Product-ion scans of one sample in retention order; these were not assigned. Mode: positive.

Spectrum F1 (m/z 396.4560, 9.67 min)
(396.4568 m/z, 1.000)|(226.9522 m/z, 0.169)|(184.8855 m/z, 0.166)|(158.9673 m/z, 0.141)|(90.9747 m/z, 0.140)|(394.3492 m/z, 0.098)|(190.9064 m/z, 0.082)|(188.9065 m/z, 0.081)|(184.1065 m/z, 0.070)|(284.8075 m/z, 0.065)|(289.9029 m/z, 0.065)|(302.8216 m/z, 0.065)|(349.2141 m/z, 0.064)|(168.0661 m/z, 0.060)|(82.9421 m/z, 0.057)|(357.8578 m/z, 0.056)|(285.8183 m/z, 0.050)|(300.1396 m/z, 0.048)|(367.1957 m/z, 0.048)|(159.1165 m/z, 0.047)|(195.2072 m/z, 0.047)|(352.8007 m/z, 0.047)|(170.0979 m/z, 0.044)|(208.9137 m/z, 0.044)|(228.8890 m/z, 0.044)|(207.0759 m/z, 0.038)|(378.4153 m/z, 0.038)|(246.0449 m/z, 0.035)

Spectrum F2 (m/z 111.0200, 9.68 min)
(106.0201 m/z, 1.000)|(78.9980 m/z, 0.885)|(100.0120 m/z, 0.850)|(111.0170 m/z, 0.747)|(109.0173 m/z, 0.643)|(98.0040 m/z, 0.540)|(92.9480 m/z, 0.483)|(108.1328 m/z, 0.425)|(88.0072 m/z, 0.264)|(107.9943 m/z, 0.172)|(103.8735 m/z, 0.138)

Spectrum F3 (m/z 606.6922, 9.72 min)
(606.6903 m/z, 1.000)|(604.5129 m/z, 0.139)|(604.7526 m/z, 0.127)|(298.3469 m/z, 0.107)|(323.2731 m/z, 0.092)|(354.4066 m/z, 0.090)|(321.2422 m/z, 0.074)|(603.4981 m/z, 0.074)|(152.0071 m/z, 0.068)|(576.7440 m/z, 0.065)|(160.9753 m/z, 0.063)|(490.2239 m/z, 0.063)|(352.3910 m/z, 0.062)|(414.7742 m/z, 0.062)|(586.1684 m/z, 0.062)|(604.3860 m/z, 0.062)|(89.0566 m/z, 0.061)|(107.0687 m/z, 0.061)|(263.0790 m/z, 0.058)|(386.8504 m/z, 0.057)|(520.7935 m/z, 0.057)|(111.1155 m/z, 0.056)|(309.2734 m/z, 0.054)|(271.9654 m/z, 0.052)|(406.1631 m/z, 0.052)|(593.8560 m/z, 0.052)|(576.9970 m/z, 0.051)|(190.9039 m/z, 0.050)

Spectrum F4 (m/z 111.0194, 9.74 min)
(100.0078 m/z, 1.000)|(111.0234 m/z, 0.914)|(109.0797 m/z, 0.714)|(108.9800 m/z, 0.343)|(108.8721 m/z, 0.186)

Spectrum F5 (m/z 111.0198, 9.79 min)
(97.0048 m/z, 1.000)|(111.0171 m/z, 0.600)|(87.0012 m/z, 0.464)|(109.0174 m/z, 0.455)|(82.1043 m/z, 0.173)

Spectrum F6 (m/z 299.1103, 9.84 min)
(299.1075 m/z, 1.000)|(184.8909 m/z, 0.164)|(233.8969 m/z, 0.152)|(297.2384 m/z, 0.152)|(180.9213 m/z, 0.147)|(90.9728 m/z, 0.132)|(297.2708 m/z, 0.120)|(259.0316 m/z, 0.117)|(185.8967 m/z, 0.109)

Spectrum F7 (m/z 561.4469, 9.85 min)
(561.4484 m/z, 1.000)|(321.2389 m/z, 0.159)|(370.4412 m/z, 0.100)|(559.3831 m/z, 0.082)|(362.2831 m/z, 0.080)|(95.0856 m/z, 0.072)|(241.2187 m/z, 0.069)|(392.7533 m/z, 0.067)|(226.9526 m/z, 0.066)|(282.8317 m/z, 0.066)|(182.8948 m/z, 0.065)|(339.2875 m/z, 0.062)|(226.1872 m/z, 0.061)|(523.4687 m/z, 0.059)|(537.7376 m/z, 0.058)|(497.9656 m/z, 0.056)|(559.5289 m/z, 0.056)|(177.0463 m/z, 0.055)|(322.2336 m/z, 0.055)|(359.9446 m/z, 0.054)|(512.7084 m/z, 0.054)|(336.2104 m/z, 0.052)|(366.7694 m/z, 0.052)|(82.9422 m/z, 0.050)|(158.9717 m/z, 0.049)|(398.0504 m/z, 0.049)|(361.3233 m/z, 0.048)|(284.8178 m/z, 0.046)

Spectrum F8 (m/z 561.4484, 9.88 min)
(561.4483 m/z, 1.000)|(361.2656 m/z, 0.219)|(241.2154 m/z, 0.113)|(226.9514 m/z, 0.098)|(219.7518 m/z, 0.096)|(559.3792 m/z, 0.091)|(97.1007 m/z, 0.088)|(332.8944 m/z, 0.088)|(558.7067 m/z, 0.088)|(339.2796 m/z, 0.086)|(422.8704 m/z, 0.085)|(212.9243 m/z, 0.084)|(322.2480 m/z, 0.081)|(349.2274 m/z, 0.080)|(378.8142 m/z, 0.080)|(509.1856 m/z, 0.077)|(559.4352 m/z, 0.076)|(200.8782 m/z, 0.074)|(344.7577 m/z, 0.073)|(559.4776 m/z, 0.073)|(226.0230 m/z, 0.070)|(389.8631 m/z, 0.068)|(395.2396 m/z, 0.068)|(558.3731 m/z, 0.068)|(216.9229 m/z, 0.065)|(371.1611 m/z, 0.065)|(491.2280 m/z, 0.062)|(312.3225 m/z, 0.061)

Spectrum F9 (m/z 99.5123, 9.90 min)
(97.5107 m/z, 1.000)|(88.0045 m/z, 0.747)|(99.5119 m/z, 0.678)|(97.0088 m/z, 0.425)|(89.7372 m/z, 0.161)

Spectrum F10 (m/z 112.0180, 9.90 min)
(78.9875 m/z, 1.000)|(101.0125 m/z, 0.986)|(80.9931 m/z, 0.843)|(106.0141 m/z, 0.800)|(110.0119 m/z, 0.786)|(109.0175 m/z, 0.771)|(88.0017 m/z, 0.743)

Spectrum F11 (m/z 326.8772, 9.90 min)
(158.9641 m/z, 1.000)|(90.9765 m/z, 0.394)|(243.8862 m/z, 0.354)|(190.9124 m/z, 0.333)|(217.8847 m/z, 0.323)|(325.2837 m/z, 0.318)|(258.0125 m/z, 0.293)|(215.8811 m/z, 0.278)|(239.8823 m/z, 0.273)|(230.8578 m/z, 0.263)|(226.0442 m/z, 0.252)|(233.8974 m/z, 0.242)|(264.8332 m/z, 0.237)|(216.9203 m/z, 0.217)|(284.9626 m/z, 0.207)|(261.8974 m/z, 0.202)|(160.9150 m/z, 0.187)|(279.9077 m/z, 0.187)|(235.8992 m/z, 0.177)|(91.9808 m/z, 0.172)|(279.9343 m/z, 0.172)|(253.9001 m/z, 0.167)|(267.0897 m/z, 0.162)|(212.8811 m/z, 0.136)|(265.3252 m/z, 0.066)|(302.9020 m/z, 0.061)

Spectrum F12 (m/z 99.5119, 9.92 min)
(99.5115 m/z, 1.000)|(80.9382 m/z, 0.928)|(97.5087 m/z, 0.857)|(97.0088 m/z, 0.743)

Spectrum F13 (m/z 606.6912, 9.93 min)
(606.6909 m/z, 1.000)|(604.7791 m/z, 0.170)|(604.4086 m/z, 0.139)|(604.8852 m/z, 0.125)|(128.1548 m/z, 0.113)|(332.8150 m/z, 0.113)|(89.0604 m/z, 0.108)|(423.3451 m/z, 0.106)|(416.6594 m/z, 0.102)|(200.9545 m/z, 0.101)|(601.5065 m/z, 0.099)|(352.3928 m/z, 0.097)|(298.3383 m/z, 0.094)|(301.8717 m/z, 0.092)|(356.4010 m/z, 0.092)|(602.4771 m/z, 0.090)|(426.6895 m/z, 0.087)|(549.8613 m/z, 0.087)|(337.4113 m/z, 0.085)|(494.7199 m/z, 0.085)|(477.8381 m/z, 0.083)|(604.3279 m/z, 0.083)|(434.0760 m/z, 0.082)|(201.9590 m/z, 0.080)|(404.9384 m/z, 0.078)|(334.8345 m/z, 0.076)|(537.7016 m/z, 0.076)|(590.6779 m/z, 0.076)

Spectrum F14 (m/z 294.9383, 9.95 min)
(90.9765 m/z, 1.000)|(158.9649 m/z, 1.000)|(226.9547 m/z, 0.940)|(144.0867 m/z, 0.413)|(213.1153 m/z, 0.337)|(176.9745 m/z, 0.310)|(279.1953 m/z, 0.239)|(161.0884 m/z, 0.087)|(227.1985 m/z, 0.071)

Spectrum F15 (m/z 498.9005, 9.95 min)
(226.9511 m/z, 1.000)|(158.9625 m/z, 0.349)|(455.1286 m/z, 0.150)|(432.8569 m/z, 0.145)|(227.9573 m/z, 0.139)|(90.9767 m/z, 0.132)|(254.1431 m/z, 0.130)|(430.9117 m/z, 0.128)|(434.8328 m/z, 0.121)|(245.8483 m/z, 0.117)|(262.1280 m/z, 0.117)|(159.9726 m/z, 0.115)|(368.2551 m/z, 0.115)|(294.9386 m/z, 0.113)|(385.1543 m/z, 0.106)|(182.8945 m/z, 0.104)|(421.0643 m/z, 0.102)|(337.0962 m/z, 0.095)|(366.1028 m/z, 0.093)|(121.0581 m/z, 0.091)|(209.0112 m/z, 0.091)|(227.9873 m/z, 0.091)|(428.8426 m/z, 0.089)|(324.1916 m/z, 0.087)|(333.8882 m/z, 0.087)|(388.8383 m/z, 0.087)|(388.8658 m/z, 0.087)|(393.0797 m/z, 0.087)

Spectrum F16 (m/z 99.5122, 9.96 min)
(97.0087 m/z, 1.000)|(88.0036 m/z, 0.804)|(98.0076 m/z, 0.482)|(88.0229 m/z, 0.388)|(89.0023 m/z, 0.302)|(79.0182 m/z, 0.277)|(87.0031 m/z, 0.183)|(97.0268 m/z, 0.150)|(91.0043 m/z, 0.101)|(87.9399 m/z, 0.067)

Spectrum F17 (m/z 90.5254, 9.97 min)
(88.0230 m/z, 1.000)|(79.0178 m/z, 0.422)|(88.0025 m/z, 0.150)|(89.0020 m/z, 0.129)|(87.0040 m/z, 0.111)|(80.9284 m/z, 0.063)|(81.0268 m/z, 0.056)|(80.0118 m/z, 0.045)

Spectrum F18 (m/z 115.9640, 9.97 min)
(115.9648 m/z, 1.000)|(92.9152 m/z, 0.195)|(98.0432 m/z, 0.144)|(74.9379 m/z, 0.137)|(108.0230 m/z, 0.083)

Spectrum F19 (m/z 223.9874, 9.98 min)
(161.9696 m/z, 1.000)|(184.9875 m/z, 0.920)|(200.9713 m/z, 0.900)|(159.9683 m/z, 0.790)|(182.9838 m/z, 0.757)|(114.9560 m/z, 0.653)|(141.9580 m/z, 0.590)|(179.9802 m/z, 0.490)|(143.9583 m/z, 0.470)|(140.9930 m/z, 0.447)|(177.9609 m/z, 0.337)|(137.9618 m/z, 0.317)|(203.0005 m/z, 0.283)|(216.9576 m/z, 0.283)|(175.0072 m/z, 0.247)|(188.1203 m/z, 0.233)|(142.9621 m/z, 0.217)|(202.9683 m/z, 0.210)|(132.9883 m/z, 0.207)|(96.9361 m/z, 0.203)|(220.8992 m/z, 0.203)|(88.0257 m/z, 0.200)|(113.9645 m/z, 0.200)|(153.9636 m/z, 0.197)|(182.9668 m/z, 0.197)|(96.9674 m/z, 0.193)|(139.9832 m/z, 0.193)|(182.0191 m/z, 0.193)

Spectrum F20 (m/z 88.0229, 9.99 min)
(88.0263 m/z, 1.000)|(77.0016 m/z, 0.846)|(77.9975 m/z, 0.649)|(76.9301 m/z, 0.582)|(86.0044 m/z, 0.571)|(74.9345 m/z, 0.494)

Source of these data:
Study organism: Homo sapiens
Acquired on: maXis
Material: personal beauty product
Method: UPLC-Q-TOF maXis positive mode
Dataset: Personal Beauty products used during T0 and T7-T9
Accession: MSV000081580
